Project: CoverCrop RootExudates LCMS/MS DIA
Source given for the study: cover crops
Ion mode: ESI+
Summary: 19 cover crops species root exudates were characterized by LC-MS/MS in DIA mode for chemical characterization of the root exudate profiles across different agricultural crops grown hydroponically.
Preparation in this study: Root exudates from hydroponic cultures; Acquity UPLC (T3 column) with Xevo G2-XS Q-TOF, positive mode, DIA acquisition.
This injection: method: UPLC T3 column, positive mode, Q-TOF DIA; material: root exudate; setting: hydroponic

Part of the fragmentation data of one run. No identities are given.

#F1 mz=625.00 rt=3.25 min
# MAJOR [over 10%]
112.040, 162.038, 324.090
# MINOR [up to 10%]
91.054, 101.039, 117.058, 118.066, 128.050, 129.056, 130.065, 145.049, 163.041, 164.034, 190.124, 194.118, 251.092, 279.093, 289.126, 325.093, 393.245, 459.199, 596.291

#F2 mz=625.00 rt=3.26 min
# MAJOR [over 10%]
128.050, 162.037, 163.042, 324.090
# MINOR [up to 10%]
91.054, 101.039, 112.040, 117.057, 118.065, 129.056, 130.065, 145.049, 164.035, 194.117, 243.149, 251.093, 289.126, 325.094, 380.215, 393.246, 470.105, 596.291

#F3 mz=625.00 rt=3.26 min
# MAJOR [over 10%]
128.050, 162.037, 324.090
# MINOR [up to 10%]
91.054, 101.039, 112.040, 117.057, 118.065, 127.041, 129.055, 130.065, 145.049, 163.038, 163.048, 164.035, 204.044, 243.148, 251.092, 325.094, 380.215, 393.246, 596.291

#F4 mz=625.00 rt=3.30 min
# MAJOR [over 10%]
128.050, 162.038, 324.091
# MINOR [up to 10%]
91.054, 101.039, 117.058, 118.065, 129.056, 130.065, 145.051, 163.042, 164.033, 189.139, 251.092, 325.093, 393.247, 470.105

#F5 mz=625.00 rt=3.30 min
# MAJOR [over 10%]
128.050, 162.037, 163.041, 324.090
# MINOR [up to 10%]
91.054, 101.039, 117.058, 118.065, 129.056, 130.065, 145.051, 164.033, 189.139, 251.092, 325.094, 349.183, 393.247, 470.105

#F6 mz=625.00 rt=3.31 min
# MAJOR [over 10%]
128.050, 162.037, 324.090
# MINOR [up to 10%]
91.054, 101.039, 117.058, 118.065, 129.056, 130.065, 145.050, 163.041, 164.033, 325.093, 349.183, 363.163, 470.105

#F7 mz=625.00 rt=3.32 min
# MAJOR [over 10%]
128.050, 162.038, 324.090
# MINOR [up to 10%]
91.054, 101.039, 117.058, 118.065, 129.056, 130.065, 145.050, 163.040, 164.034, 325.093, 349.183, 363.163, 470.105

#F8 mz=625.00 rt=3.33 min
# MAJOR [over 10%]
128.050, 162.038, 163.040, 324.090
# MINOR [up to 10%]
91.054, 101.039, 117.058, 118.065, 129.056, 130.065, 145.051, 164.030, 164.038, 226.044, 283.065, 325.093, 329.071, 349.184, 363.163, 470.105

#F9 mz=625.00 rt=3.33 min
# MAJOR [over 10%]
128.050, 162.037, 324.090
# MINOR [up to 10%]
85.029, 91.054, 101.039, 117.058, 118.065, 129.055, 130.065, 145.050, 163.040, 164.035, 226.044, 283.065, 325.093, 329.070, 349.183, 363.163, 470.105

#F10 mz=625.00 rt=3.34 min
# MAJOR [over 10%]
118.065, 128.050, 162.037, 324.090
# MINOR [up to 10%]
85.029, 91.054, 101.039, 102.044, 117.058, 129.055, 130.065, 145.050, 163.041, 164.035, 226.044, 283.065, 325.093, 329.070, 349.183, 470.105

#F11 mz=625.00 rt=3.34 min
# MAJOR [over 10%]
128.050, 162.037, 324.091
# MINOR [up to 10%]
85.029, 91.054, 101.039, 117.058, 118.065, 129.055, 130.065, 145.050, 163.041, 164.033, 325.093, 349.183, 470.105

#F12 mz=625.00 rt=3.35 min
# MAJOR [over 10%]
128.050, 162.037, 163.040
# MINOR [up to 10%]
91.054, 101.039, 117.058, 118.065, 129.055, 130.065, 145.050, 164.033, 324.090, 325.093, 349.183, 470.105

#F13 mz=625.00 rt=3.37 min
# MAJOR [over 10%]
128.050, 162.037, 163.041, 226.044, 283.065, 324.091, 329.071, 349.183, 350.187
# MINOR [up to 10%]
91.054, 117.058, 118.065, 130.065, 146.060, 162.167, 164.034, 173.071, 201.047, 243.149, 277.065, 330.074, 363.162

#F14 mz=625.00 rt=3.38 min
# MAJOR [over 10%]
162.038, 226.044, 243.149, 283.065, 329.071, 349.183, 350.187
# MINOR [up to 10%]
117.058, 118.065, 128.050, 146.060, 163.041, 173.071, 201.047, 227.048, 277.064, 315.171, 324.090, 330.074, 349.373, 351.190, 363.162

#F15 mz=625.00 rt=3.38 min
# MAJOR [over 10%]
162.038, 226.044, 243.149, 283.065, 329.070, 349.183, 350.187
# MINOR [up to 10%]
118.065, 128.051, 146.060, 163.042, 173.071, 201.048, 227.049, 244.153, 277.066, 284.068, 315.170, 330.073, 349.373, 363.163, 377.143

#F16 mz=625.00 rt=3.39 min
# MAJOR [over 10%]
162.038, 226.044, 243.149, 283.065, 329.071, 349.183, 350.186
# MINOR [up to 10%]
84.960, 107.060, 128.050, 151.040, 189.139, 201.046, 202.045, 227.048, 279.093, 284.068, 315.171, 330.073, 351.190, 363.163, 377.142

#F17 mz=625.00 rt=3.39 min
# MAJOR [over 10%]
162.038, 226.043, 243.149, 283.065, 329.071, 349.183, 350.187, 363.163
# MINOR [up to 10%]
107.060, 128.051, 189.139, 201.047, 202.045, 227.048, 244.153, 284.068, 305.158, 315.171, 330.073, 349.373, 351.189, 377.142

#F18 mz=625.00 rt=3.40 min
# MAJOR [over 10%]
162.038, 226.044, 243.150, 283.065, 329.071, 349.184, 350.187, 363.163
# MINOR [up to 10%]
107.060, 128.051, 133.086, 189.139, 227.049, 244.152, 284.069, 305.157, 315.170, 330.073, 349.373, 351.190, 365.158, 377.142

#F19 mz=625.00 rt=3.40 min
# MAJOR [over 10%]
243.150, 329.070, 349.184, 350.187, 363.162
# MINOR [up to 10%]
89.060, 107.061, 133.086, 162.038, 189.139, 191.081, 226.044, 244.152, 283.065, 305.157, 315.170, 330.074, 349.373, 351.189, 365.157, 377.143, 405.202

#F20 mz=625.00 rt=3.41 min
# MAJOR [over 10%]
243.150, 349.184, 350.188
# MINOR [up to 10%]
89.060, 107.060, 133.086, 161.071, 162.038, 189.139, 191.082, 207.149, 226.044, 244.153, 283.065, 305.158, 315.170, 329.071, 351.189, 363.163, 365.157, 405.202, 410.091

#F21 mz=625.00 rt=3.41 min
# MAJOR [over 10%]
243.150, 349.184, 350.187
# MINOR [up to 10%]
89.060, 107.061, 128.051, 133.086, 161.071, 162.037, 189.139, 207.149, 244.153, 315.171, 329.070, 333.182, 349.373, 351.189, 363.163, 365.156, 394.231, 405.202, 410.090

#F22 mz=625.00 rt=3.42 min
# MAJOR [over 10%]
107.061, 162.038, 189.139, 243.150, 349.183, 350.187
# MINOR [up to 10%]
80.050, 133.086, 151.040, 191.081, 207.150, 244.153, 315.170, 333.181, 347.122, 349.373, 351.189, 363.164, 365.156, 394.232, 405.202, 410.092

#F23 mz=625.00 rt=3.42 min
# MAJOR [over 10%]
107.061, 151.039, 162.038, 189.139, 207.149, 243.149, 349.183, 350.187, 394.232
# MINOR [up to 10%]
80.050, 84.960, 112.112, 172.112, 190.141, 191.081, 201.047, 244.153, 279.094, 315.170, 347.122, 410.091, 506.332

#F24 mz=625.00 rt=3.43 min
# MAJOR [over 10%]
80.050, 84.960, 107.061, 112.113, 151.039, 162.038, 172.112, 189.139, 190.141, 191.081, 201.048, 207.150, 243.149, 279.094, 347.121, 349.183, 350.186, 394.231
# MINOR [up to 10%]
343.132, 410.092, 505.186, 506.332

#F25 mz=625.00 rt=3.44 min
# MAJOR [over 10%]
80.050, 107.061, 112.112, 151.040, 162.038, 172.112, 189.139, 190.140, 191.082, 201.047, 207.149, 243.148, 279.094, 347.121, 349.182, 394.231
# MINOR [up to 10%]
84.960, 125.071, 221.083, 410.091, 505.186, 506.331

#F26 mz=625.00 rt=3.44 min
# MAJOR [over 10%]
80.050, 107.061, 112.113, 162.038, 172.112, 189.139, 191.082, 201.046, 207.149, 347.121, 349.182, 394.231
# MINOR [up to 10%]
84.960, 117.058, 125.071, 151.040, 190.141, 221.082, 279.093, 325.136, 410.090, 506.331

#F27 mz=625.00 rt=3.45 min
# MAJOR [over 10%]
55.054, 80.050, 83.086, 84.960, 107.061, 112.113, 162.038, 189.139, 191.082, 207.150, 347.123, 394.233
# MINOR [up to 10%]
77.039, 91.054, 96.045, 108.065, 125.071, 172.113, 190.143, 201.047, 267.027, 506.334

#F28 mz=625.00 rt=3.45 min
# MAJOR [over 10%]
80.050, 107.060, 112.112, 162.038, 172.113, 189.139, 190.141, 191.081, 201.048, 207.150, 267.026, 279.094, 347.121, 394.231, 506.330
# MINOR [up to 10%]
84.960, 125.071, 163.044, 175.003, 219.023, 221.083, 410.091

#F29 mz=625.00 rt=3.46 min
# MAJOR [over 10%]
80.050, 84.960, 107.061, 112.113, 162.038, 172.113, 189.139, 191.082, 201.048, 207.149, 279.093, 347.122, 394.231, 410.091, 506.330
# MINOR [up to 10%]
125.071, 131.060, 163.048, 175.003, 190.141, 219.023, 267.026

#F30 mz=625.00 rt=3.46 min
# MAJOR [over 10%]
80.049, 84.961, 107.061, 131.061, 162.038, 163.047, 172.113, 189.139, 191.082, 201.047, 207.149, 279.094, 347.122, 394.231, 410.092, 506.331
# MINOR [up to 10%]
112.112, 125.071, 190.142, 395.235, 496.244, 511.230

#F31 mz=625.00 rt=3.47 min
# MAJOR [over 10%]
80.050, 84.960, 107.060, 131.062, 162.038, 163.047, 172.112, 189.139, 201.047, 207.149, 279.094, 349.178, 394.231, 410.090, 506.331, 511.228
# MINOR [up to 10%]
96.045, 112.113, 190.139, 192.050, 275.145, 496.243

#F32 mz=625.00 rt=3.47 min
# MAJOR [over 10%]
80.050, 107.061, 162.038, 163.048, 172.113, 189.139, 190.138, 207.149, 394.231, 410.090, 506.331, 511.228
# MINOR [up to 10%]
84.960, 96.045, 112.112, 131.061, 201.047, 275.146, 279.093, 349.176, 433.205, 496.242

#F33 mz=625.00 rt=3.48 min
# MAJOR [over 10%]
80.050, 107.061, 162.038, 172.113, 189.139, 207.149, 394.231
# MINOR [up to 10%]
84.960, 96.045, 108.064, 112.113, 163.048, 190.141, 192.048, 201.048, 279.093, 349.177, 410.090, 433.204, 496.243, 506.331, 511.228

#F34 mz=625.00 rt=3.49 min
# MAJOR [over 10%]
80.050, 107.061, 162.038, 172.112, 189.139, 190.140, 207.149, 394.231
# MINOR [up to 10%]
83.086, 84.960, 96.045, 108.064, 125.071, 163.047, 192.049, 395.234, 410.090, 433.203, 479.284, 496.243, 506.331, 511.229

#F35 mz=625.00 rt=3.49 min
# MAJOR [over 10%]
80.050, 107.061, 162.038, 163.046, 172.112, 189.139, 207.149, 394.231, 410.090
# MINOR [up to 10%]
83.086, 96.045, 108.063, 112.113, 125.071, 127.040, 190.141, 192.048, 395.234, 433.204, 496.243, 506.331, 532.238

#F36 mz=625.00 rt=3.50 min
# MAJOR [over 10%]
80.050, 107.061, 162.038, 163.046, 172.113, 189.139, 190.140, 207.149, 394.231, 410.090
# MINOR [up to 10%]
96.045, 108.064, 112.113, 125.071, 127.040, 192.049, 395.235, 411.093, 433.203, 496.244, 506.330, 532.239

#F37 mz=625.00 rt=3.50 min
# MAJOR [over 10%]
80.050, 107.060, 162.038, 163.047, 172.113, 189.139, 190.137, 207.149, 394.231, 395.233, 410.091, 496.243, 506.330
# MINOR [up to 10%]
84.960, 96.045, 112.112, 127.039, 192.048, 279.093, 411.095, 433.203, 532.238

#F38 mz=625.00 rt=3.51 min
# MAJOR [over 10%]
80.050, 84.960, 107.061, 146.024, 162.038, 163.048, 189.139, 192.048, 207.150, 279.094, 394.231, 395.234, 410.090, 433.204, 496.243, 506.332, 511.228
# MINOR [up to 10%]
108.046, 112.112, 172.112, 201.047, 610.305

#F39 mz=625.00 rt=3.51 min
# MAJOR [over 10%]
80.050, 84.960, 107.060, 112.112, 162.038, 163.048, 189.139, 192.048, 201.048, 207.149, 279.094, 289.160, 394.231, 395.233, 410.090, 433.204, 496.242, 497.246, 506.331, 511.228, 539.175, 610.308

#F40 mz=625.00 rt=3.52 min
# MAJOR [over 10%]
84.960, 107.060, 112.112, 114.092, 162.038, 163.048, 189.138, 192.048, 201.048, 279.093, 287.111, 289.160, 303.142, 319.173, 394.231, 395.233, 433.204, 496.243, 506.331, 511.230, 539.174, 610.304

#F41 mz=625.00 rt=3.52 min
# MAJOR [over 10%]
84.960, 107.059, 112.113, 162.038, 189.139, 192.048, 201.047, 279.093, 287.111, 289.158, 303.141, 319.171, 349.177, 394.231, 395.235, 433.205, 496.244, 497.248, 506.331, 511.229, 512.229, 610.307

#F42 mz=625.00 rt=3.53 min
# MAJOR [over 10%]
84.960, 107.060, 112.113, 114.092, 162.038, 192.048, 201.047, 279.094, 287.111, 289.159, 303.142, 319.171, 349.177, 394.231, 395.234, 433.204, 496.243, 497.247, 506.332, 511.229, 512.232, 610.307

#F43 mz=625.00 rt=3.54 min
# MAJOR [over 10%]
84.960, 107.061, 112.113, 114.092, 162.038, 192.048, 201.047, 279.093, 287.110, 289.161, 303.141, 333.154, 349.178, 394.231, 395.234, 433.204, 471.355, 496.244, 497.247, 506.331, 511.228, 610.306

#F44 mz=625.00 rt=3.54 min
# MAJOR [over 10%]
84.960, 112.113, 162.038, 192.049, 201.048, 279.094, 287.111, 289.162, 303.141, 394.231, 395.234, 407.188, 433.204, 471.355, 496.243, 506.332, 511.229, 610.307
# MINOR [up to 10%]
114.092, 393.207, 497.245, 553.240

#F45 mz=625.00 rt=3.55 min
# MAJOR [over 10%]
162.038, 192.048, 393.208, 394.231, 395.234, 433.203, 496.242, 506.331, 610.307
# MINOR [up to 10%]
84.960, 112.113, 114.091, 201.047, 279.094, 287.111, 289.162, 303.142, 333.153, 407.190, 471.355, 497.247, 553.242

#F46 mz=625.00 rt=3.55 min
# MAJOR [over 10%]
162.038, 393.210, 394.231, 395.234, 496.243, 506.331, 610.307
# MINOR [up to 10%]
84.960, 112.112, 114.092, 144.046, 189.138, 192.048, 201.047, 279.093, 287.111, 333.152, 407.189, 409.184, 433.205, 471.354, 497.245

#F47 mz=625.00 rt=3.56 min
# MAJOR [over 10%]
162.038, 393.209, 394.231, 395.234, 496.244, 506.331, 610.306
# MINOR [up to 10%]
84.960, 107.058, 112.112, 114.092, 163.042, 189.139, 192.048, 201.048, 279.092, 319.171, 407.189, 409.183, 471.353, 497.247, 507.334

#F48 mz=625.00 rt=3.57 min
# MAJOR [over 10%]
162.038, 192.048, 393.209, 394.229, 395.232, 407.188, 409.184, 496.243, 497.248, 506.331, 610.307
# MINOR [up to 10%]
84.960, 112.112, 114.092, 134.059, 201.046, 215.129, 279.093, 421.168, 471.355, 495.233, 507.333

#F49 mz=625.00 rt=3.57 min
# MAJOR [over 10%]
162.038, 192.048, 393.210, 394.227, 395.230, 407.189, 496.244, 506.332
# MINOR [up to 10%]
84.960, 112.113, 114.092, 117.058, 133.086, 201.048, 215.127, 279.095, 409.184, 421.170, 471.355, 497.249, 507.335, 610.307

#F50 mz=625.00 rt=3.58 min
# MAJOR [over 10%]
162.038, 192.048, 393.209, 394.225, 407.189, 496.244, 506.331
# MINOR [up to 10%]
84.960, 91.054, 112.112, 114.092, 117.058, 133.086, 151.040, 201.048, 215.128, 279.095, 395.229, 409.183, 421.168, 497.246, 507.334

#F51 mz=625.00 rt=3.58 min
# MAJOR [over 10%]
393.209, 394.224, 496.244, 506.331
# MINOR [up to 10%]
84.960, 89.060, 91.055, 112.112, 114.091, 133.085, 151.041, 162.038, 192.048, 201.048, 279.094, 393.410, 395.228, 407.189, 409.184, 471.354, 497.248, 507.334

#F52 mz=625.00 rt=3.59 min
# MAJOR [over 10%]
393.210, 394.225, 496.244, 506.331
# MINOR [up to 10%]
84.960, 91.054, 112.113, 114.092, 133.086, 151.040, 162.038, 192.048, 201.048, 228.160, 279.094, 393.410, 395.229, 407.189, 409.183, 471.353, 497.248, 507.334

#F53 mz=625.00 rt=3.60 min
# MAJOR [over 10%]
393.210, 394.226, 496.245, 506.332
# MINOR [up to 10%]
84.961, 89.060, 112.113, 114.091, 133.086, 151.040, 162.038, 192.049, 201.048, 228.159, 279.094, 393.411, 395.229, 407.189, 409.183, 471.354, 497.247, 507.335

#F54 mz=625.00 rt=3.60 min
# MAJOR [over 10%]
192.048, 393.210, 394.224, 496.244, 506.331
# MINOR [up to 10%]
84.960, 89.060, 112.112, 133.086, 147.023, 151.039, 162.038, 201.047, 279.094, 354.101, 393.410, 395.228, 407.189, 409.183, 471.354, 497.248, 507.334

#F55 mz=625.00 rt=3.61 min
# MAJOR [over 10%]
192.048, 393.210, 394.222, 496.244, 506.331
# MINOR [up to 10%]
84.960, 89.060, 112.112, 133.086, 147.023, 151.040, 162.038, 201.049, 279.094, 354.101, 393.410, 395.225, 407.189, 409.183, 471.354, 497.248, 507.335

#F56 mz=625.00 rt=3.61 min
# MAJOR [over 10%]
192.048, 393.209, 394.219, 506.331
# MINOR [up to 10%]
84.960, 89.060, 112.112, 133.085, 147.022, 151.040, 162.038, 201.047, 279.094, 354.100, 393.410, 395.223, 407.188, 409.182, 471.354, 496.244, 497.246, 507.334

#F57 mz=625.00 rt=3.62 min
# MAJOR [over 10%]
192.048, 393.209, 394.218, 496.244, 506.331
# MINOR [up to 10%]
84.960, 89.060, 112.113, 133.086, 162.038, 166.054, 177.018, 201.049, 279.094, 354.101, 393.410, 395.222, 407.188, 409.182, 471.354, 497.247, 507.333

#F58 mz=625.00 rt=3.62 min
# MAJOR [over 10%]
192.048, 393.209, 394.220, 496.244, 506.331
# MINOR [up to 10%]
84.960, 89.060, 91.054, 112.112, 133.086, 162.038, 166.054, 201.048, 279.095, 354.101, 393.410, 395.223, 407.189, 409.182, 471.354, 497.247, 507.334

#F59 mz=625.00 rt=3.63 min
# MAJOR [over 10%]
192.048, 393.209, 394.222, 496.245, 506.331
# MINOR [up to 10%]
84.960, 89.060, 133.086, 162.039, 184.073, 193.052, 201.048, 266.184, 279.094, 354.101, 393.410, 395.226, 407.188, 409.183, 421.168, 497.247, 507.334

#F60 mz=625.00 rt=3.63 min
# MAJOR [over 10%]
192.048, 393.210, 394.225, 496.244
# MINOR [up to 10%]
84.960, 89.060, 133.086, 162.039, 177.019, 184.074, 201.047, 266.184, 279.093, 354.101, 371.227, 395.218, 407.189, 409.183, 421.169, 497.248, 506.331, 507.334

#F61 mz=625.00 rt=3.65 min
# MAJOR [over 10%]
192.048, 393.210, 394.215
# MINOR [up to 10%]
89.060, 130.065, 133.086, 162.038, 177.018, 193.051, 276.123, 289.162, 303.141, 354.101, 393.410, 395.217, 407.188, 409.183, 436.222, 471.355, 496.244, 497.248, 506.331

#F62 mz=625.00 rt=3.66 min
# MAJOR [over 10%]
192.048, 354.101, 393.209, 394.214, 496.244
# MINOR [up to 10%]
128.050, 130.065, 133.086, 162.038, 166.055, 177.019, 193.052, 194.045, 289.162, 303.142, 362.242, 393.410, 407.189, 409.183, 436.222, 497.247, 506.331

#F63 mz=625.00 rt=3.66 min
# MAJOR [over 10%]
162.038, 192.048, 193.051, 354.101, 393.210, 496.244, 506.331
# MINOR [up to 10%]
84.960, 91.054, 112.113, 118.065, 128.050, 130.065, 166.054, 194.046, 289.162, 303.141, 355.104, 362.242, 394.214, 436.224, 497.249
